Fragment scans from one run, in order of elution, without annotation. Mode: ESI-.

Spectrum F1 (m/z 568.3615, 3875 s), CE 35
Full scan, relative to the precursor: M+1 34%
mz,intensity
508.385,100

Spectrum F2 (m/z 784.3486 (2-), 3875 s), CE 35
mz,intensity
290.306,35
454.372,6
582.155,6
673.909,5
721.159,15
748.332,31
762.413,7
763.284,7
766.193,9
989.623,9
1260.829,9
1278.556,100
1279.644,66
1280.594,15

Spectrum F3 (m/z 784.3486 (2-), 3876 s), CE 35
mz,intensity
290.002,54
454.225,23
534.736,12
566.322,12
622.513,13
633.262,10
684.281,12
721.344,17
738.476,9
748.391,12
987.139,31
1260.483,10
1278.708,100
1279.608,76

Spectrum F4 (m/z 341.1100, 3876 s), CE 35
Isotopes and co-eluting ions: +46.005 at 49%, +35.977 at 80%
mz,intensity
119.015,9
179.195,12
209.225,7
245.109,8
259.832,7
281.273,6
297.150,39
303.169,6
305.221,8
322.313,29
323.345,100
325.203,42
326.166,17
327.106,17

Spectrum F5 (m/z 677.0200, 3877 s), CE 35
mz,intensity
358.276,80
542.223,54
543.519,48
568.593,31
600.422,40
616.418,31
617.353,39
626.588,18
630.911,100
645.136,20
657.837,22
658.529,51
674.042,29
675.429,34

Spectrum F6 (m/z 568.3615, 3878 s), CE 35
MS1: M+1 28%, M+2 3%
mz,intensity
508.379,100

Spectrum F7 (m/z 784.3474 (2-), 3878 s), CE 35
mz,intensity
241.350,9
290.070,38
321.366,8
639.045,9
761.492,9
765.086,20
766.445,15
987.298,9
1079.279,9
1117.246,11
1260.670,9
1278.555,100
1279.383,47
1378.776,11

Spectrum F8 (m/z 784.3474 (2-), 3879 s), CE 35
mz,intensity
290.182,26
453.562,6
454.360,4
455.154,5
576.363,5
611.495,5
685.570,15
724.542,6
737.911,10
762.808,31
988.365,13
1216.724,4
1278.603,100
1279.642,36

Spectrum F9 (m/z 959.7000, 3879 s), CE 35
mz,intensity
503.359,73
509.412,57
619.911,19
686.491,14
712.012,30
736.481,53
822.822,58
914.972,25
920.032,49
923.139,75
940.813,100
941.522,53
942.153,51
944.035,21

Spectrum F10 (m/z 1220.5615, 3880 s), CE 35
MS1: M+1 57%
mz,intensity
553.098,21
596.269,5
597.320,13
913.643,100
929.441,50
1006.647,24
1046.183,4
1129.014,39
1158.713,3
1176.824,16
1177.963,6

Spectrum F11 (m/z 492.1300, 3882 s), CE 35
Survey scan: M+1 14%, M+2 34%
mz,intensity
295.354,22
445.384,4
448.297,6
454.241,48
455.203,19
456.222,100

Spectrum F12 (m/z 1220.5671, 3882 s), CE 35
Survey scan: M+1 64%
mz,intensity
553.409,4
597.060,14
913.432,100
929.444,15
1028.146,4
1056.906,17
1120.508,3
1176.615,9
1183.817,7

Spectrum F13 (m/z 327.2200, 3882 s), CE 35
mz,intensity
150.993,10
156.893,13
195.050,9
227.172,10
269.131,9
271.170,8
281.927,13
283.177,24
285.128,8
291.348,36
309.314,99
311.356,16
312.254,100
313.228,16

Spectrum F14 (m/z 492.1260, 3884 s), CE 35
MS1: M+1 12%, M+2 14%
mz,intensity
295.309,17
448.307,7
454.170,40
455.215,16
456.303,100
457.263,4

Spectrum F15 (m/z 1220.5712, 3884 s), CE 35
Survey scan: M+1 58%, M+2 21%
mz,intensity
553.441,21
597.128,71
913.496,55
919.084,7
929.358,100
930.026,16
1102.598,5
1108.485,4
1176.355,37
1177.473,3
1183.335,26
1202.914,12

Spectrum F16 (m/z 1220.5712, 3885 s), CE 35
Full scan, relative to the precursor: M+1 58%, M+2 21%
mz,intensity
527.285,6
553.295,10
597.350,69
599.948,4
913.325,42
914.669,15
929.585,100
930.466,15
1140.509,10
1176.514,27
1192.206,3

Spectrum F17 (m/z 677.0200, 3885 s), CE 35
mz,intensity
434.056,48
477.919,42
493.271,56
494.136,78
546.237,91
566.566,44
581.162,41
601.487,68
630.839,37
632.357,61
640.726,44
641.447,41
642.345,47
658.226,100

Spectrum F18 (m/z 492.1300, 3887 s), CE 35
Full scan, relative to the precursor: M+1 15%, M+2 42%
mz,intensity
295.192,15
445.714,3
448.194,7
454.179,45
455.259,15
456.188,100

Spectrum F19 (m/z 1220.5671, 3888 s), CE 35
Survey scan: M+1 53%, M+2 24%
mz,intensity
527.182,11
553.580,4
597.337,26
598.179,9
913.060,6
913.667,10
914.271,4
929.508,100
930.442,36
1176.968,25
1177.804,5
1202.618,16
1206.260,10

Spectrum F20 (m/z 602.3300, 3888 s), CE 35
mz,intensity
241.071,26
242.112,18
283.328,100
284.276,76
315.143,30
316.273,24
317.125,36
419.334,28
420.491,33
421.310,55
555.901,6
562.412,8
584.580,10
588.134,6

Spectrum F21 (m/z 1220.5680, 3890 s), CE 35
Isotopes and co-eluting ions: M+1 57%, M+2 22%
mz,intensity
527.135,7
553.112,10
597.308,35
598.273,4
887.254,6
912.351,4
913.289,12
914.713,11
929.418,100
930.583,45
992.096,12
1095.832,7
1176.655,12
1177.718,11

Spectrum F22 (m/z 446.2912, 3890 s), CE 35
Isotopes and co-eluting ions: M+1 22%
mz,intensity
209.143,11
225.981,8
301.224,11
340.399,14
385.355,10
399.948,12
401.186,9
402.305,100
403.325,30
408.086,30
410.296,25
417.281,14
428.128,63
432.181,11

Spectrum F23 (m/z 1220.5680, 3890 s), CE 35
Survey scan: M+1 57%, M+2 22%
mz,intensity
527.326,4
554.444,6
597.354,34
598.205,11
599.406,11
600.422,15
767.603,11
929.402,29
930.485,100
931.543,25
1166.181,17
1177.480,52
1178.444,4
1204.755,6

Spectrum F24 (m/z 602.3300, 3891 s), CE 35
mz,intensity
222.936,12
241.060,42
242.014,12
243.082,24
283.269,100
284.279,74
285.268,96
286.318,22
315.160,25
316.068,40
317.089,35
419.425,35
421.416,59
584.331,15

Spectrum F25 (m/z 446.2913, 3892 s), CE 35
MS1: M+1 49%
mz,intensity
268.029,23
319.259,34
328.805,23
373.099,20
387.330,36
399.797,41
402.347,60
404.020,28
408.153,100
410.217,74
428.489,49
429.457,50
431.220,51
432.243,36

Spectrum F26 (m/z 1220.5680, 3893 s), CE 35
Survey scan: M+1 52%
mz,intensity
597.131,13
598.102,13
599.359,9
600.545,9
914.261,5
930.034,100
930.931,45
1133.384,12
1148.965,3
1177.565,31
1200.927,9
1203.865,3

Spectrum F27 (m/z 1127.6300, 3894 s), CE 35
mz,intensity
595.439,27
721.564,80
820.706,100
988.769,23
1026.830,9
1095.626,19

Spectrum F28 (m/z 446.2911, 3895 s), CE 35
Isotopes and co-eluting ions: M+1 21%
mz,intensity
311.232,6
359.296,9
373.972,6
375.315,23
399.812,13
400.964,7
402.420,100
403.178,27
408.236,25
410.054,20
428.383,9
429.905,11
431.023,7
432.171,16

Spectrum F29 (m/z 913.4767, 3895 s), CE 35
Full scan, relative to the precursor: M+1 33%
mz,intensity
290.093,100
583.155,9
598.599,13
610.035,6
622.572,10
692.617,9
774.409,14
815.136,9
848.676,20
853.816,7
855.057,19
866.957,9
894.927,17
899.079,11

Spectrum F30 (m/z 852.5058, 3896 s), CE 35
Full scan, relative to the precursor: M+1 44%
mz,intensity
573.357,3
701.678,4
713.794,4
793.458,100

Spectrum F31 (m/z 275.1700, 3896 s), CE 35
mz,intensity
257.174,100
259.194,4

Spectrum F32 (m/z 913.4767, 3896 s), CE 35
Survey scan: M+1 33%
mz,intensity
290.290,100
291.187,19
406.400,15
618.361,29
674.265,20
795.094,25
804.361,80
839.989,28
846.718,15
855.604,96
870.472,24
874.334,11
884.427,14
896.193,49

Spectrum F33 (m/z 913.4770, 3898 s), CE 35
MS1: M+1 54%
mz,intensity
290.131,100
591.820,3
600.183,7
621.999,4
817.729,9
853.450,12
854.131,12
864.256,10
869.458,17
876.953,15
880.816,6
886.073,3
895.810,7

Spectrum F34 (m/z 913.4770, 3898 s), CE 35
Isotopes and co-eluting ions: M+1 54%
mz,intensity
290.171,88
291.151,100
461.433,7
641.425,10
674.525,35
731.489,8
764.601,9
806.657,9
854.106,19
855.402,43
867.620,7
868.539,41
878.551,7
893.394,34

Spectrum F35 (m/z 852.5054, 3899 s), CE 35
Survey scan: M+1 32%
mz,intensity
617.739,5
668.932,4
701.611,11
713.773,6
792.892,8
793.508,100

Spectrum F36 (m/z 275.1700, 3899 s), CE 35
mz,intensity
257.160,100

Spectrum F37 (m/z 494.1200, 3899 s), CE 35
mz,intensity
406.376,3
431.306,4
456.150,100
457.242,23
458.286,93
462.247,5
475.324,15
476.284,8
479.279,4

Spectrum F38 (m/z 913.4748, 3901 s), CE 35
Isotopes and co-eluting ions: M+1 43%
mz,intensity
290.159,100
291.143,40
607.256,13
623.685,8
652.366,9
682.363,14
716.761,6
805.266,19
839.331,24
855.655,29
875.974,8
879.582,18
883.152,14
896.503,14

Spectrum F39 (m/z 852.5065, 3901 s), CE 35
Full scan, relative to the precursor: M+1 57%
mz,intensity
793.441,100

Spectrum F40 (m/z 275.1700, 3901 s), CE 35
mz,intensity
257.259,100

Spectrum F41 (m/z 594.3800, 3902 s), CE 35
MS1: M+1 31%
mz,intensity
533.850,7
534.517,100
548.589,10
558.334,9
562.276,5
576.881,9
580.352,4

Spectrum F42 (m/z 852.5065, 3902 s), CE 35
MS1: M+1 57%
mz,intensity
591.716,6
670.242,7
701.520,16
763.258,6
766.736,6
773.248,3
781.318,13
782.422,7
793.467,100
794.467,76
803.044,6

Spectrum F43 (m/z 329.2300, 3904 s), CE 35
mz,intensity
171.053,6
181.077,19
199.145,11
201.098,36
209.240,11
215.262,6
267.104,6
285.221,10
291.215,8
292.820,8
309.367,11
311.275,100
312.292,5
314.340,15

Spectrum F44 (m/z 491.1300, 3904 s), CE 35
mz,intensity
293.230,12
419.689,3
445.435,7
454.203,100
455.239,78
456.266,23
463.022,3
472.348,3
473.299,7

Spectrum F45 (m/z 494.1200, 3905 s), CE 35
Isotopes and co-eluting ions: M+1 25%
mz,intensity
296.240,5
432.216,4
448.320,11
449.495,5
450.380,10
455.393,26
456.277,100
457.455,34
458.326,59
462.100,10
475.668,5
478.015,8
479.185,6

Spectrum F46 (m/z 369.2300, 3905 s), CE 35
mz,intensity
151.134,8
201.169,10
255.219,6
297.186,4
307.172,6
323.269,11
325.355,20
327.125,7
331.139,5
333.028,7
334.049,8
351.225,100
352.002,7
354.195,15

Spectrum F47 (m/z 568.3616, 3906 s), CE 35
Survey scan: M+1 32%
mz,intensity
508.367,100

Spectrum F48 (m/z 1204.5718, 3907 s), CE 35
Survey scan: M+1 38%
mz,intensity
511.252,15
537.185,5
581.096,53
581.783,4
913.214,100
913.876,48
1160.494,27
1186.806,5
1189.888,7

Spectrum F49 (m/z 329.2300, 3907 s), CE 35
mz,intensity
155.122,8
171.069,11
181.171,26
183.219,9
201.047,38
209.156,15
249.267,6
275.208,7
285.216,22
291.191,10
293.248,36
311.276,100
313.239,17
314.102,18

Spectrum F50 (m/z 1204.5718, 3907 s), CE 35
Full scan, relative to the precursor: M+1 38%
mz,intensity
511.448,5
537.113,4
581.360,32
582.265,5
754.690,3
913.473,100
914.446,29
1160.507,6
1161.289,7
1161.890,5
1186.475,6

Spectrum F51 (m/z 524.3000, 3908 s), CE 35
mz,intensity
180.141,5
331.293,5
417.881,5
437.332,100
464.434,79
465.280,6
468.796,4
478.950,6
479.677,4
480.433,9
486.065,26
488.109,29
492.277,13
506.085,15

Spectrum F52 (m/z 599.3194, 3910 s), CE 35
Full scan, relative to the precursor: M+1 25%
mz,intensity
241.030,43
242.079,12
283.333,72
284.291,100
285.333,15
315.116,41
316.141,18
317.175,6
419.386,20
420.391,63
421.339,8

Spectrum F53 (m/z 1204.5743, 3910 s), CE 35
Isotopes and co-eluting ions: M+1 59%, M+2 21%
mz,intensity
537.414,4
581.331,20
913.537,100
1160.476,15
1167.062,3

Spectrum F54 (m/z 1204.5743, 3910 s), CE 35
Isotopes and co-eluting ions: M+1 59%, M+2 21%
mz,intensity
537.291,5
581.239,37
582.244,5
913.546,100
914.610,25
1160.455,14
1161.469,8

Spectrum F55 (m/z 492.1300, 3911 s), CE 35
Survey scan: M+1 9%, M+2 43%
mz,intensity
295.316,5
445.372,5
448.088,5
454.217,41
455.254,21
456.217,100

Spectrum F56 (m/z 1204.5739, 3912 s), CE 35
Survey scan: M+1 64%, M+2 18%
mz,intensity
511.013,4
581.326,26
913.014,11
913.644,100
1160.529,11
1186.318,3

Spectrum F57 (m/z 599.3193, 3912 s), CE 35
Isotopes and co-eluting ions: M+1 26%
mz,intensity
222.951,3
240.998,40
242.071,11
283.288,61
284.285,100
285.355,12
315.073,34
316.186,26
317.150,5
419.357,20
420.353,44
421.358,8

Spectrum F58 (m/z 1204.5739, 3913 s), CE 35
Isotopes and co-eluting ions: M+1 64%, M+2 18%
mz,intensity
537.369,5
581.199,44
582.238,4
913.463,100
914.582,27
1160.584,17
1161.682,8

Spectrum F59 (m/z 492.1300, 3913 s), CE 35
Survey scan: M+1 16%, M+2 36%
mz,intensity
295.232,3
445.228,5
448.375,3
454.211,33
455.240,13
456.221,100

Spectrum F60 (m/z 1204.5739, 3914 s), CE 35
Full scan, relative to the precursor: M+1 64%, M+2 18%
mz,intensity
537.142,6
581.160,23
582.276,10
913.499,24
914.498,100
915.551,13
1161.509,15

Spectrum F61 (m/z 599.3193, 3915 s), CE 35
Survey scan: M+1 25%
mz,intensity
223.087,6
241.023,65
315.140,86
333.197,5
419.331,100
437.319,5

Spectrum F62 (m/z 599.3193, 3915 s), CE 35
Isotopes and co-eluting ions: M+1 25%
mz,intensity
223.029,4
241.029,39
241.947,10
283.326,64
284.296,100
315.110,37
316.175,17
420.326,48
421.406,7

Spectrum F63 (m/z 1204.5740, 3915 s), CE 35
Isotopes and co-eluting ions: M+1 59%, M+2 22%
mz,intensity
512.484,10
580.780,11
581.424,21
582.392,24
913.405,28
914.521,100
915.619,16
1161.481,22

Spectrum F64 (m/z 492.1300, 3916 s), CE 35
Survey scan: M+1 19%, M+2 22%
mz,intensity
386.335,3
445.466,3
448.271,5
454.186,39
455.440,12
456.303,100

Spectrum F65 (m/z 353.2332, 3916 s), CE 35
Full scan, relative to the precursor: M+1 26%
mz,intensity
167.152,26
205.254,5
223.133,11
235.214,15
259.226,9
273.223,5
297.184,4
299.116,4
317.131,28
317.987,5
335.232,100
337.342,19
338.190,22
339.059,6

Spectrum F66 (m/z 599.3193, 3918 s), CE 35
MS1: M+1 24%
mz,intensity
241.111,29
283.304,100
315.183,30
419.379,40

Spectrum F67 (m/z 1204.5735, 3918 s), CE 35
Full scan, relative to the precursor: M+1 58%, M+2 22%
mz,intensity
512.499,5
537.256,3
581.252,27
582.297,22
583.436,11
842.797,5
913.482,26
914.470,100
915.487,37
1161.267,14
1162.469,8
1187.649,6
1188.548,3

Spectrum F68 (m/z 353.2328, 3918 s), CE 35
mz,intensity
167.095,29
205.220,5
223.173,13
235.256,17
273.303,8
297.210,6
299.319,6
308.784,7
316.085,8
317.248,45
335.341,100
336.223,5
337.356,27
338.248,43

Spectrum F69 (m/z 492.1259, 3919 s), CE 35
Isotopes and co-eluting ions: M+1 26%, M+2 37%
mz,intensity
297.280,4
387.392,4
422.288,30
431.203,4
432.196,6
433.331,5
449.779,6
455.138,13
456.281,100
457.319,26
458.254,45
462.400,5
476.126,16
479.373,4

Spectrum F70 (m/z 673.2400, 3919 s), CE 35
mz,intensity
295.345,26
407.305,27
501.182,30
514.282,22
516.421,36
520.312,24
551.462,16
599.512,67
607.691,14
613.340,29
628.291,29
629.266,18
639.310,16
655.109,100

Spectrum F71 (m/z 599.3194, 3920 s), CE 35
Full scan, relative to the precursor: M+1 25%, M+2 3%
mz,intensity
223.007,4
241.016,27
283.305,100
315.164,29
419.382,33

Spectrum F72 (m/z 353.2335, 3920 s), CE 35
mz,intensity
167.063,26
197.225,6
223.081,4
235.169,11
259.298,7
273.234,5
297.274,4
307.202,7
317.308,19
335.331,100
336.368,10
337.351,9
338.177,32
339.253,4

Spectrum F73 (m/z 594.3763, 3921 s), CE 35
mz,intensity
221.747,3
384.140,3
534.382,100
535.595,4
548.219,6
558.202,5
575.810,7

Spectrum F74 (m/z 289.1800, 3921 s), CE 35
mz,intensity
271.177,100

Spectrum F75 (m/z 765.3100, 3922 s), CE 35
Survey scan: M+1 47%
mz,intensity
285.273,3
469.289,6
677.460,9
704.793,5
719.130,3
721.346,100
735.222,5

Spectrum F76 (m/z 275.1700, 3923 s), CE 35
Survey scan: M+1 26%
mz,intensity
257.157,100

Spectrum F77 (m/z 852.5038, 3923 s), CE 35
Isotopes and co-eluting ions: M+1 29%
mz,intensity
669.537,7
701.209,4
701.962,4
713.476,4
781.411,4
793.545,100

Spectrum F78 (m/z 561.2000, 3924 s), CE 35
mz,intensity
313.144,17
465.133,9
466.558,13
471.203,9
477.302,12
479.228,8
489.032,10
500.145,15
508.329,100
509.344,14
510.265,27
515.292,10
517.432,57
543.506,43

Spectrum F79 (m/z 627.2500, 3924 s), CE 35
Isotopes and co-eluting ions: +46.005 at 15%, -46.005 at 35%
mz,intensity
496.881,7
544.289,3
583.321,8
591.352,7
609.278,100

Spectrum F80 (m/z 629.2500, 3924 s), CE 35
mz,intensity
290.007,9
461.975,5
466.061,5
488.293,100
541.445,6
544.292,3
583.318,7
585.252,9
593.193,9
597.311,33
606.282,3
611.258,9

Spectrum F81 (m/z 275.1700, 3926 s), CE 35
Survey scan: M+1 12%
mz,intensity
257.189,100
259.176,4

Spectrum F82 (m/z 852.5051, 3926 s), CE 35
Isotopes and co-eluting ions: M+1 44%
mz,intensity
669.696,5
713.622,4
793.503,100
810.693,4

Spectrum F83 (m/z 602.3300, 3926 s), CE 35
mz,intensity
223.028,6
241.122,38
242.040,17
243.105,39
284.320,96
285.319,100
286.234,7
315.268,24
316.077,33
317.206,56
419.341,31
420.287,67
421.359,69
556.530,7

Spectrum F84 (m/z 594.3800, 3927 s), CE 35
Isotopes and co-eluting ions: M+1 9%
mz,intensity
314.008,3
321.348,4
330.918,3
489.291,4
534.452,100
556.154,4
558.183,4
565.214,5
576.561,6
577.463,3

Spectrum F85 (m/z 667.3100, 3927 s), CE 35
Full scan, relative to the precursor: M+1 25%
mz,intensity
599.523,100
621.451,6
649.295,8

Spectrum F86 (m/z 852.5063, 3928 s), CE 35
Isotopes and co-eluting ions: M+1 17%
mz,intensity
308.222,3
669.540,6
701.416,3
781.680,4
793.483,100

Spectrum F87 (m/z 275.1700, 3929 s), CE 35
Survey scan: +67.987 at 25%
mz,intensity
257.156,100

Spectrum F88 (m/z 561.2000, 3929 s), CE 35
mz,intensity
345.318,8
382.415,5
433.128,5
454.488,6
474.088,6
477.141,6
508.404,100
509.501,27
510.752,10
515.255,12
516.884,5
525.239,9
542.790,10
545.248,5

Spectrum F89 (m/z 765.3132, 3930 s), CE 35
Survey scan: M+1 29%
mz,intensity
469.315,10
480.546,4
503.421,4
645.346,15
674.592,4
677.535,6
680.293,4
689.389,4
704.734,8
710.989,3
721.399,100
733.429,12
746.958,7

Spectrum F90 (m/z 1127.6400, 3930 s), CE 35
mz,intensity
787.451,44
839.421,20
951.417,68
1055.106,21
1081.222,100
1083.691,51

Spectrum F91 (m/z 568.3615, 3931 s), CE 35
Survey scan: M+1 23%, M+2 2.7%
mz,intensity
508.394,100

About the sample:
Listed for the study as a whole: food metagenome, blank sample
Acquired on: LTQ-FT (Thermo Fisher Scientific)
This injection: organism: food metagenome; food: Pork sausage Vienna
Study: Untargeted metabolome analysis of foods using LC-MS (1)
